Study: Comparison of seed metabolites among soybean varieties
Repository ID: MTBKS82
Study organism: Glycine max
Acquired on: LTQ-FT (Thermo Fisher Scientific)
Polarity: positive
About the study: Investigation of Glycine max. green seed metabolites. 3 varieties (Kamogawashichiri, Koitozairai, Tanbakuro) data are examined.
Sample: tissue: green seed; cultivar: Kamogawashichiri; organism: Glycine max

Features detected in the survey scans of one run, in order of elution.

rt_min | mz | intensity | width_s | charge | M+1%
0.25 | 198.186 | 9.2e2 | 13 | - | -
0.38 | 380.027 | 9.9e2 | 51 | - | -
0.42 | 376.019 | 1.9e3 | 25 | - | -
0.42 | 1123.701 | 1.3e3 | 39 | 1 | 75
0.47 | 812.421 | 8.1e2 | 77 | - | -
0.58 | 266.233 | 2.1e3 | 76 | - | -
0.58 | 378.016 | 1.9e3 | 28 | - | -
0.58 | 1139.614 | 8.2e2 | 34 | - | -
0.72 | 810.899 | 1.7e3 | 87 | - | -
0.72 | 224.186 | 1.1e3 | 67 | - | -
0.72 | 626.279 | 9.7e2 | 40 | - | -
0.76 | 376.019 | 2.0e3 | 39 | - | -
0.76 | 1119.778 | 1.5e3 | 16 | - | -
0.76 | 198.185 | 1.0e3 | 42 | - | -
0.89 | 1494.623 | 8.6e2 | 130 | - | -
1.09 | 198.185 | 9.2e2 | 34 | - | -
1.09 | 405.197 | 8.8e2 | 240 | - | -
1.14 | 378.016 | 1.6e3 | 14 | - | -
1.14 | 405.203 | 8.1e2 | 42 | - | -
1.18 | 249.206 | 1.5e3 | 14 | - | -
1.28 | 379.039 | 2.0e3 | 42 | - | -
1.33 | 266.234 | 1.1e3 | 12 | - | -
1.38 | 378.016 | 1.4e3 | 15 | - | -
1.38 | 376.019 | 1.3e3 | 42 | - | -
1.38 | 1123.701 | 8.2e2 | 65 | - | -
1.53 | 541.281 | 9.7e2 | 27 | - | -
1.58 | 236.184 | 1.2e3 | 43 | - | -
1.58 | 378.029 | 8.5e2 | 207 | - | -
1.68 | 249.207 | 9.7e2 | 21 | - | -
1.74 | 378.016 | 1.3e3 | 18 | - | -
1.78 | 1118.773 | 1.6e3 | 85 | - | -
1.78 | 609.269 | 1.0e3 | 44 | - | -
1.88 | 266.233 | 9.3e2 | 63 | - | -
1.98 | 378.016 | 1.2e3 | 16 | - | -
2.26 | 235.180 | 6.2e3 | 57 | 1 | 15
2.37 | 1119.696 | 1.3e3 | 61 | - | -
2.47 | 380.032 | 4.7e3 | 38 | - | -
2.52 | 376.019 | 1.1e3 | 53 | - | -
2.58 | 379.039 | 1.7e3 | 105 | - | -
2.58 | 810.395 | 1.3e3 | 88 | - | -
2.63 | 304.641 | 9.6e2 | 41 | - | -
2.68 | 378.016 | 1.3e3 | 73 | - | -
2.78 | 235.180 | 6.3e3 | 25 | - | -
2.78 | 810.898 | 1.1e3 | 104 | - | -
3.10 | 235.180 | 5.6e3 | 25 | 1 | 7
3.15 | 551.854 | 1.9e3 | 135 | - | -
3.41 | 436.342 | 7.9e2 | 148 | - | -
3.47 | 1118.773 | 1.4e3 | 28 | - | -
3.52 | 378.016 | 1.1e3 | 22 | - | -
3.52 | 541.280 | 8.5e2 | 22 | - | -
3.62 | 236.184 | 9.9e2 | 88 | - | -
3.68 | 380.032 | 4.7e3 | 54 | - | -
3.83 | 391.289 | 1.3e3 | 13 | 1 | 43
3.89 | 235.180 | 5.8e3 | 48 | - | -
3.94 | 469.354 | 1.3e3 | 155 | 1 | 39
3.94 | 376.019 | 1.1e3 | 69 | - | -
4.20 | 540.947 | 1.4e3 | 47 | - | -
4.26 | 380.032 | 4.3e3 | 74 | - | -
4.26 | 379.039 | 1.5e3 | 72 | - | -
4.26 | 810.397 | 1.1e3 | 36 | - | -
4.26 | 377.041 | 1.1e3 | 57 | - | -
4.26 | 609.268 | 1.1e3 | 25 | - | -
4.31 | 378.016 | 1.2e3 | 47 | - | -
4.36 | 235.180 | 5.8e3 | 31 | - | -
4.41 | 1124.680 | 8.4e2 | 91 | - | -
4.46 | 552.355 | 7.8e2 | 126 | - | -
4.52 | 391.285 | 2.0e3 | 38 | - | -
4.52 | 1119.696 | 1.0e3 | 41 | - | -
4.62 | 540.613 | 1.4e3 | 73 | - | -
4.73 | 562.315 | 1.7e3 | 14 | - | -
4.80 | 235.181 | 5.4e3 | 48 | - | -
4.84 | 192.063 | 5.8e3 | 19 | - | -
4.87 | 266.017 | 6.9e3 | 14 | - | -
4.91 | 265.010 | 3.7e3 | 19 | - | -
4.91 | 265.006 | 2.9e3 | 19 | - | -
4.91 | 265.009 | 2.8e3 | 19 | - | -
4.94 | 1494.645 | 3.7e3 | 19 | - | -
4.98 | 242.000 | 3.9e3 | 19 | - | -
4.98 | 423.954 | 3.5e3 | 21 | - | -
4.98 | 378.037 | 3.2e3 | 18 | - | -
4.98 | 169.046 | 3.2e3 | 10 | - | -
4.98 | 192.059 | 2.0e3 | 23 | - | -
5.01 | 265.019 | 3.7e3 | 10 | - | -
5.04 | 192.057 | 2.1e3 | 23 | - | -
5.08 | 376.044 | 1.5e3 | 19 | - | -
5.12 | 609.308 | 1.5e3 | 14 | - | -
5.12 | 610.259 | 1.0e3 | 14 | - | -
5.16 | 1118.727 | 5.0e3 | 18 | 1 | 55
5.16 | 378.025 | 1.4e3 | 27 | - | -
5.16 | 379.039 | 1.2e3 | 17 | - | -
5.16 | 810.372 | 1.1e3 | 24 | - | -
5.16 | 376.024 | 9.3e2 | 22 | - | -
5.21 | 1101.784 | 1.4e3 | 12 | - | -
5.21 | 609.241 | 9.5e2 | 11 | - | -
5.26 | 1101.700 | 4.9e3 | 19 | 1 | 67
5.26 | 376.028 | 1.6e3 | 17 | - | -
5.26 | 810.942 | 1.0e3 | 12 | - | -
5.26 | 1101.744 | 9.6e2 | 14 | - | -
5.26 | 378.016 | 8.2e2 | 17 | - | -
5.36 | 235.180 | 4.4e3 | 25 | - | -
